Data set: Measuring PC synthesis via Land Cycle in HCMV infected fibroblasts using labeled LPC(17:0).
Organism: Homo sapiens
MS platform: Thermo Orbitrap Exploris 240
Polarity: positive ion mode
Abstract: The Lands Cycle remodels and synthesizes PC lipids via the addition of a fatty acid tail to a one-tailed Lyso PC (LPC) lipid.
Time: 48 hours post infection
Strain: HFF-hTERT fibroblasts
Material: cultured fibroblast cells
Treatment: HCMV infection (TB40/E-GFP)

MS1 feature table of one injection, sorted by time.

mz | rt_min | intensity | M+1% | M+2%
209.117 | 1.29 | 7.1e4 | - | -
658.511 | 1.41 | 8.7e4 | - | -
432.694 | 1.43 | 2.0e5 | - | -
610.563 | 1.43 | 1.6e5 | - | -
434.691 | 1.43 | 1.5e5 | - | -
552.605 | 1.43 | 9.1e4 | - | -
754.706 | 1.43 | 8.3e4 | - | -
662.518 | 1.43 | 7.0e4 | - | -
376.732 | 1.43 | 5.3e4 | - | -
769.573 | 1.44 | 2.0e5 | - | -
776.525 | 1.44 | 1.9e5 | - | -
372.738 | 1.44 | 1.4e5 | - | -
764.617 | 1.44 | 1.3e5 | - | -
757.664 | 1.44 | 1.3e5 | - | -
814.416 | 1.44 | 1.1e5 | - | -
752.709 | 1.44 | 9.7e4 | - | -
754.461 | 1.44 | 9.4e4 | - | -
486.658 | 1.44 | 9.3e4 | - | -
1280.329 | 1.44 | 8.6e4 | - | -
923.380 | 1.44 | 8.3e4 | - | -
750.712 | 1.44 | 7.9e4 | - | -
517.671 | 1.44 | 7.3e4 | - | -
577.627 | 1.44 | 6.9e4 | - | -
1279.293 | 1.44 | 6.8e4 | - | -
401.754 | 1.44 | 6.5e4 | - | -
625.236 | 1.44 | 6.1e4 | - | -
1318.220 | 1.44 | 5.6e4 | - | -
775.489 | 1.45 | 4.0e5 | - | -
772.531 | 1.45 | 3.5e5 | - | -
840.400 | 1.45 | 3.4e5 | - | -
778.447 | 1.45 | 3.4e5 | 22 | -
900.355 | 1.45 | 3.3e5 | - | -
774.528 | 1.45 | 3.0e5 | - | -
770.534 | 1.45 | 2.9e5 | - | -
781.480 | 1.45 | 2.4e5 | - | -
1016.272 | 1.45 | 2.4e5 | - | -
1305.106 | 1.45 | 2.2e5 | - | -
722.486 | 1.45 | 2.0e5 | 70 | 105
762.620 | 1.45 | 2.0e5 | - | -
668.522 | 1.45 | 1.9e5 | - | -
788.432 | 1.45 | 1.7e5 | - | -
726.480 | 1.45 | 1.6e5 | - | -
763.581 | 1.45 | 1.5e5 | - | -
256.821 | 1.45 | 1.5e5 | - | -
374.735 | 1.45 | 1.3e5 | - | -
981.339 | 1.45 | 1.2e5 | - | -
1283.287 | 1.45 | 1.2e5 | - | -
1309.100 | 1.45 | 1.2e5 | - | -
1292.236 | 1.45 | 1.2e5 | - | -
865.422 | 1.45 | 1.0e5 | - | -
766.614 | 1.45 | 9.4e4 | - | -
1331.089 | 1.45 | 8.8e4 | - | -
1072.235 | 1.45 | 8.2e4 | - | -
457.716 | 1.45 | 7.3e4 | - | -
670.519 | 1.45 | 7.3e4 | - | -
869.416 | 1.45 | 7.0e4 | - | -
753.670 | 1.45 | 6.6e4 | - | -
1273.376 | 1.45 | 6.4e4 | - | -
575.630 | 1.45 | 6.4e4 | - | -
515.674 | 1.45 | 6.3e4 | - | -
950.881 | 1.45 | 6.3e4 | - | -
1282.326 | 1.45 | 5.9e4 | - | -
1250.106 | 1.45 | 5.8e4 | - | -
1065.319 | 1.45 | 5.6e4 | - | -
777.967 | 1.45 | 5.5e4 | - | -
1312.303 | 1.45 | 5.4e4 | - | -
1329.092 | 1.45 | 5.3e4 | - | -
494.646 | 1.45 | 5.1e4 | - | -
786.435 | 1.47 | 4.6e5 | - | -
956.317 | 1.47 | 3.4e5 | 33 | 105
767.575 | 1.47 | 2.9e5 | - | -
606.569 | 1.47 | 2.9e5 | - | -
488.655 | 1.47 | 2.8e5 | - | -
1304.070 | 1.47 | 2.7e5 | - | -
490.652 | 1.47 | 2.6e5 | - | -
842.397 | 1.47 | 2.6e5 | 22 | 72
896.361 | 1.47 | 2.5e5 | 17 | -
838.403 | 1.47 | 2.4e5 | 31 | -
1300.150 | 1.47 | 2.4e5 | - | -
1303.109 | 1.47 | 2.4e5 | - | -
604.572 | 1.47 | 2.2e5 | - | -
902.352 | 1.47 | 2.2e5 | - | -
765.578 | 1.47 | 2.1e5 | - | -
430.697 | 1.47 | 2.0e5 | - | -
1296.157 | 1.47 | 1.9e5 | - | -
1018.269 | 1.47 | 1.8e5 | - | -
1293.198 | 1.47 | 1.7e5 | - | -
962.308 | 1.47 | 1.7e5 | - | -
546.614 | 1.47 | 1.7e5 | - | -
1314.056 | 1.47 | 1.6e5 | - | -
1290.239 | 1.47 | 1.6e5 | - | -
755.667 | 1.47 | 1.4e5 | - | -
1364.026 | 1.47 | 1.4e5 | - | -
768.537 | 1.47 | 1.4e5 | - | -
810.422 | 1.47 | 1.4e5 | - | -
771.570 | 1.47 | 1.3e5 | - | -
807.463 | 1.47 | 1.3e5 | - | -
1289.203 | 1.47 | 1.2e5 | - | -
758.626 | 1.47 | 1.2e5 | - | -
759.662 | 1.47 | 1.2e5 | - | -
904.349 | 1.47 | 1.2e5 | - | -
1286.246 | 1.47 | 1.2e5 | - | -
894.364 | 1.47 | 1.1e5 | - | -
1134.187 | 1.47 | 1.1e5 | - | -
776.450 | 1.47 | 1.1e5 | - | -
1076.229 | 1.47 | 1.1e5 | - | -
1335.083 | 1.47 | 1.1e5 | - | -
753.462 | 1.47 | 1.0e5 | - | -
805.466 | 1.47 | 1.0e5 | - | -
1284.248 | 1.47 | 1.0e5 | - | -
1370.017 | 1.47 | 9.9e4 | - | -
925.377 | 1.47 | 9.8e4 | - | -
428.700 | 1.47 | 9.5e4 | - | -
1275.373 | 1.47 | 9.0e4 | - | -
720.489 | 1.47 | 8.9e4 | 71 | -
693.543 | 1.47 | 8.8e4 | - | -
780.962 | 1.47 | 8.5e4 | - | -
783.477 | 1.47 | 8.5e4 | - | -
631.591 | 1.47 | 8.4e4 | - | -
1316.052 | 1.47 | 8.3e4 | - | -
1304.144 | 1.47 | 8.3e4 | - | -
1276.335 | 1.47 | 7.8e4 | - | -
1078.226 | 1.47 | 7.8e4 | - | -
799.550 | 1.47 | 7.8e4 | - | -
1039.298 | 1.47 | 7.7e4 | - | -
459.713 | 1.47 | 7.4e4 | - | -
948.403 | 1.47 | 7.4e4 | - | -
635.585 | 1.47 | 7.4e4 | - | -
771.495 | 1.47 | 7.2e4 | - | -
544.617 | 1.47 | 7.2e4 | - | -
602.575 | 1.47 | 6.9e4 | - | -
1313.265 | 1.47 | 6.7e4 | - | -
689.550 | 1.47 | 6.6e4 | - | -
749.751 | 1.47 | 6.6e4 | - | -
612.560 | 1.47 | 6.5e4 | - | -
813.455 | 1.47 | 6.4e4 | - | -
1067.797 | 1.47 | 6.4e4 | - | -
794.594 | 1.47 | 6.4e4 | - | -
314.779 | 1.47 | 6.0e4 | - | -
694.505 | 1.47 | 5.7e4 | - | -
906.346 | 1.47 | 5.2e4 | - | -
616.598 | 1.47 | 5.0e4 | - | -
777.486 | 1.48 | 4.5e5 | 19 | 95
1306.067 | 1.48 | 3.7e5 | - | -
664.528 | 1.48 | 2.9e5 | 27 | 81
1312.058 | 1.48 | 2.8e5 | - | -
608.566 | 1.48 | 2.3e5 | - | -
954.320 | 1.48 | 2.3e5 | - | -
548.611 | 1.48 | 2.3e5 | - | -
1014.276 | 1.48 | 2.1e5 | - | -
1301.112 | 1.48 | 2.0e5 | - | -
773.492 | 1.48 | 2.0e5 | - | -
662.531 | 1.48 | 1.9e5 | - | -
811.421 | 1.48 | 1.8e5 | 79 | -
492.649 | 1.48 | 1.7e5 | - | -
1291.201 | 1.48 | 1.6e5 | - | -
760.623 | 1.48 | 1.5e5 | - | -
1294.159 | 1.48 | 1.4e5 | - | -
1012.278 | 1.48 | 1.4e5 | - | -
1285.284 | 1.48 | 1.4e5 | - | -
1281.291 | 1.48 | 1.3e5 | - | -
983.336 | 1.48 | 1.2e5 | - | -
954.357 | 1.48 | 1.2e5 | 64 | -
1020.267 | 1.48 | 1.2e5 | - | -
955.836 | 1.48 | 1.1e5 | - | -
755.459 | 1.48 | 1.1e5 | - | -
476.306 | 1.48 | 1.1e5 | - | -
1043.292 | 1.48 | 1.1e5 | - | -
949.364 | 1.48 | 1.0e5 | - | -
985.333 | 1.48 | 1.0e5 | - | -
1278.332 | 1.48 | 9.5e4 | - | -
258.818 | 1.48 | 9.2e4 | - | -
1132.189 | 1.48 | 9.2e4 | - | -
1326.133 | 1.48 | 9.2e4 | - | -
1287.281 | 1.48 | 8.9e4 | - | -
1300.630 | 1.48 | 8.8e4 | - | -
752.464 | 1.48 | 8.8e4 | - | -
778.522 | 1.48 | 8.7e4 | - | -
728.477 | 1.48 | 8.6e4 | - | -
846.390 | 1.48 | 8.6e4 | - | -
927.374 | 1.48 | 8.2e4 | - | -
691.547 | 1.48 | 7.8e4 | - | -
564.359 | 1.48 | 7.5e4 | - | -
790.430 | 1.48 | 7.1e4 | - | -
953.839 | 1.48 | 6.8e4 | - | -
1066.318 | 1.48 | 6.7e4 | - | -
761.659 | 1.48 | 6.6e4 | - | -
987.330 | 1.48 | 6.5e4 | - | -
787.642 | 1.48 | 6.5e4 | - | -
608.385 | 1.48 | 6.2e4 | - | -
751.465 | 1.48 | 6.2e4 | - | -
1274.337 | 1.48 | 5.9e4 | - | -
442.722 | 1.48 | 5.6e4 | - | -
1217.168 | 1.48 | 5.3e4 | - | -
1308.064 | 1.50 | 4.4e5 | 15 | 79
960.311 | 1.50 | 2.7e5 | - | -
1298.154 | 1.50 | 2.1e5 | - | -
1299.115 | 1.50 | 1.7e5 | - | -
1307.103 | 1.50 | 1.5e5 | - | -
550.608 | 1.50 | 1.5e5 | - | -
1288.243 | 1.50 | 1.4e5 | - | -
1366.023 | 1.50 | 1.3e5 | 63 | 98
953.359 | 1.50 | 1.2e5 | - | -
1297.192 | 1.50 | 1.2e5 | - | -
809.424 | 1.50 | 1.1e5 | - | -
1136.184 | 1.50 | 9.6e4 | - | -
1130.193 | 1.50 | 8.2e4 | - | -
725.482 | 1.50 | 7.9e4 | - | -
520.333 | 1.50 | 7.0e4 | - | -
779.964 | 1.50 | 6.8e4 | - | -
1070.275 | 1.50 | 6.7e4 | - | -
1323.175 | 1.50 | 6.7e4 | - | -
870.377 | 1.50 | 6.3e4 | - | -
749.505 | 1.50 | 6.1e4 | - | -
667.523 | 1.50 | 5.9e4 | - | -
1372.014 | 1.50 | 5.7e4 | - | -
808.425 | 1.50 | 5.3e4 | - | -
1074.232 | 1.51 | 1.1e5 | - | -
633.588 | 1.51 | 9.6e4 | - | -
370.741 | 1.51 | 9.6e4 | - | -
1337.080 | 1.51 | 9.4e4 | - | -
399.757 | 1.51 | 7.2e4 | - | -
1292.162 | 1.51 | 6.9e4 | - | -
1297.673 | 1.51 | 6.8e4 | - | -
1299.189 | 1.51 | 6.7e4 | - | -
684.585 | 1.51 | 6.6e4 | - | -
868.380 | 1.51 | 6.5e4 | - | -
1481.939 | 1.51 | 6.2e4 | - | -
1425.978 | 1.51 | 6.0e4 | - | -
898.358 | 1.52 | 2.7e5 | 22 | -
809.460 | 1.52 | 1.5e5 | - | -
1302.074 | 1.52 | 1.3e5 | - | -
813.418 | 1.52 | 1.1e5 | - | -
1041.295 | 1.52 | 1.1e5 | - | -
804.505 | 1.52 | 9.7e4 | - | -
952.323 | 1.52 | 9.6e4 | - | -
951.361 | 1.52 | 9.5e4 | 68 | -
1333.086 | 1.52 | 9.2e4 | - | -
1101.251 | 1.52 | 8.5e4 | - | -
1330.127 | 1.52 | 7.4e4 | - | -
1022.264 | 1.52 | 7.2e4 | - | -
221.117 | 1.52 | 7.2e4 | - | -
1483.936 | 1.52 | 7.1e4 | - | -
1325.172 | 1.52 | 7.0e4 | - | -
1657.812 | 1.52 | 6.6e4 | - | -
1320.216 | 1.52 | 6.3e4 | - | -
947.886 | 1.52 | 6.3e4 | - | -
946.406 | 1.52 | 5.9e4 | - | -
951.880 | 1.52 | 5.8e4 | - | -
1297.118 | 1.52 | 5.4e4 | - | -
1103.248 | 1.52 | 5.1e4 | - | -
1302.146 | 1.54 | 1.4e5 | - | -
792.470 | 1.54 | 1.1e5 | - | -
964.305 | 1.54 | 8.5e4 | - | -
573.632 | 1.54 | 8.2e4 | - | -
1332.125 | 1.54 | 7.9e4 | - | -
959.312 | 1.54 | 7.5e4 | - | -
867.419 | 1.54 | 7.3e4 | - | -
966.347 | 1.54 | 6.9e4 | - | -
432.280 | 1.54 | 6.8e4 | - | -
1045.289 | 1.54 | 6.7e4 | - | -
1423.981 | 1.54 | 6.5e4 | - | -
1327.169 | 1.54 | 6.3e4 | - | -
824.930 | 1.54 | 6.2e4 | - | -
806.502 | 1.54 | 6.2e4 | - | -
1295.195 | 1.55 | 1.5e5 | - | -
685.284 | 1.55 | 6.1e4 | - | -
400.827 | 1.55 | 5.2e4 | - | -
229.105 | 1.56 | 2.9e5 | - | -
254.824 | 1.56 | 1.0e5 | - | -
836.405 | 1.56 | 9.5e4 | - | -
209.117 | 1.56 | 9.3e4 | - | -
231.120 | 1.56 | 6.7e4 | - | -
257.100 | 1.58 | 1.2e5 | - | -
1328.130 | 1.58 | 6.4e4 | - | -
810.531 | 1.58 | 6.1e4 | - | -
355.063 | 1.58 | 5.9e4 | - | -
929.371 | 1.58 | 5.0e4 | - | -
520.169 | 1.59 | 1.2e5 | - | -
788.476 | 1.59 | 6.5e4 | - | -
251.089 | 1.59 | 6.4e4 | - | -
644.687 | 1.59 | 5.0e4 | - | -
287.146 | 1.60 | 1.6e5 | - | -
253.105 | 1.60 | 1.2e5 | - | -
271.115 | 1.60 | 6.9e4 | - | -
1339.077 | 1.60 | 6.7e4 | - | -
797.552 | 1.60 | 6.5e4 | - | -
274.274 | 1.60 | 5.2e4 | - | -
273.131 | 1.60 | 5.1e4 | - | -
317.174 | 1.62 | 3.0e5 | 13 | -
450.233 | 1.62 | 1.1e5 | - | -
209.078 | 1.62 | 8.5e4 | - | -
213.110 | 1.62 | 8.4e4 | - | -
800.501 | 1.62 | 6.7e4 | - | -
363.157 | 1.62 | 6.4e4 | - | -
259.132 | 1.63 | 2.2e5 | - | -
201.090 | 1.63 | 9.2e4 | - | -
217.105 | 1.63 | 9.2e4 | - | -
245.097 | 1.63 | 8.3e4 | - | -
217.107 | 1.63 | 8.2e4 | - | -
794.467 | 1.63 | 5.4e4 | - | -
332.212 | 1.65 | 1.7e5 | - | -
239.089 | 1.65 | 8.9e4 | - | -
335.125 | 1.65 | 6.5e4 | - | -
455.189 | 1.66 | 8.9e4 | - | -
227.125 | 1.66 | 7.4e4 | - | -
225.110 | 1.67 | 1.5e5 | - | -
216.923 | 1.67 | 1.4e5 | - | -
454.179 | 1.67 | 9.0e4 | - | -
811.457 | 1.69 | 1.0e5 | - | -
226.951 | 1.69 | 8.1e4 | - | -
694.614 | 1.69 | 7.7e4 | - | -
281.175 | 1.70 | 1.9e5 | - | -
475.157 | 1.70 | 1.4e5 | - | -
237.110 | 1.70 | 1.1e5 | - | -
238.141 | 1.70 | 1.1e5 | - | -
433.207 | 1.70 | 9.5e4 | - | -
359.204 | 1.70 | 9.0e4 | - | -
316.178 | 1.70 | 8.5e4 | - | -
790.473 | 1.70 | 8.0e4 | - | -
329.157 | 1.70 | 5.2e4 | - | -
257.136 | 1.71 | 2.9e5 | - | -
252.157 | 1.71 | 2.9e5 | - | -
389.251 | 1.71 | 2.9e5 | 29 | -
470.202 | 1.71 | 2.2e5 | 26 | -
353.222 | 1.71 | 1.6e5 | - | -
413.266 | 1.71 | 1.2e5 | - | -
271.151 | 1.71 | 1.2e5 | - | -
356.279 | 1.71 | 1.1e5 | - | -
329.193 | 1.71 | 1.0e5 | - | -
223.094 | 1.71 | 9.8e4 | - | -
431.095 | 1.71 | 9.1e4 | - | -
483.272 | 1.71 | 8.5e4 | - | -
345.188 | 1.71 | 8.1e4 | - | -
229.141 | 1.71 | 7.8e4 | - | -
367.132 | 1.71 | 7.2e4 | - | -
265.105 | 1.71 | 5.1e4 | - | -
309.227 | 1.73 | 4.1e5 | 19 | -
384.296 | 1.73 | 3.1e5 | 30 | -
315.178 | 1.73 | 3.0e5 | 13 | -
233.078 | 1.73 | 1.9e5 | - | -
473.144 | 1.73 | 1.2e5 | - | -
211.094 | 1.73 | 9.5e4 | - | -
293.136 | 1.73 | 7.5e4 | - | -
295.151 | 1.73 | 7.0e4 | - | -
490.171 | 1.73 | 6.7e4 | - | -
215.106 | 1.73 | 5.8e4 | - | -
255.120 | 1.73 | 5.8e4 | - | -
313.162 | 1.73 | 5.7e4 | - | -
376.732 | 1.73 | 5.5e4 | - | -
283.115 | 1.73 | 5.4e4 | - | -
333.131 | 1.73 | 5.4e4 | - | -
218.920 | 1.73 | 5.3e4 | - | -
251.164 | 1.73 | 5.1e4 | - | -
625.236 | 1.73 | 5.1e4 | - | -
367.269 | 1.74 | 4.0e5 | - | -
226.180 | 1.74 | 3.9e5 | 15 | -
453.175 | 1.74 | 3.0e5 | - | -
235.094 | 1.74 | 2.4e5 | - | -
282.204 | 1.74 | 1.2e5 | - | -
241.105 | 1.74 | 1.1e5 | - | -
363.178 | 1.74 | 8.1e4 | - | -
381.167 | 1.74 | 7.6e4 | - | -
425.215 | 1.74 | 7.0e4 | - | -
243.120 | 1.74 | 6.1e4 | - | -
309.127 | 1.74 | 5.8e4 | - | -
382.280 | 1.74 | 5.6e4 | - | -
245.078 | 1.76 | 7.1e4 | - | -
305.174 | 1.76 | 5.2e4 | - | -
281.175 | 1.77 | 2.2e5 | 24 | -
375.178 | 1.77 | 9.8e4 | - | -
443.341 | 1.78 | 1.4e5 | - | -
354.249 | 1.78 | 5.2e4 | - | -
239.125 | 1.80 | 9.9e4 | - | -
281.102 | 1.80 | 8.7e4 | - | -
471.214 | 1.80 | 6.6e4 | - | -
361.198 | 1.81 | 2.3e5 | 22 | -
281.175 | 1.81 | 2.2e5 | - | -
250.178 | 1.81 | 1.3e5 | - | -
412.290 | 1.81 | 8.5e4 | - | -
447.293 | 1.81 | 8.3e4 | - | -
269.136 | 1.81 | 7.7e4 | - | -
251.089 | 1.81 | 6.4e4 | - | -
239.163 | 1.81 | 6.1e4 | - | -
361.162 | 1.81 | 5.2e4 | - | -
261.110 | 1.82 | 2.8e5 | 17 | -
251.125 | 1.82 | 1.4e5 | - | -
423.214 | 1.82 | 1.2e5 | - | -
368.272 | 1.82 | 1.1e5 | - | -
377.193 | 1.82 | 1.0e5 | - | -
368.264 | 1.82 | 7.4e4 | - | -
281.136 | 1.82 | 7.0e4 | - | -
267.120 | 1.82 | 7.0e4 | - | -
287.164 | 1.82 | 6.4e4 | - | -
505.335 | 1.82 | 6.0e4 | - | -
456.317 | 1.82 | 5.4e4 | - | -
280.188 | 1.82 | 5.2e4 | - | -
501.383 | 1.84 | 2.2e5 | - | -
425.311 | 1.84 | 1.1e5 | - | -
347.183 | 1.84 | 8.8e4 | - | -
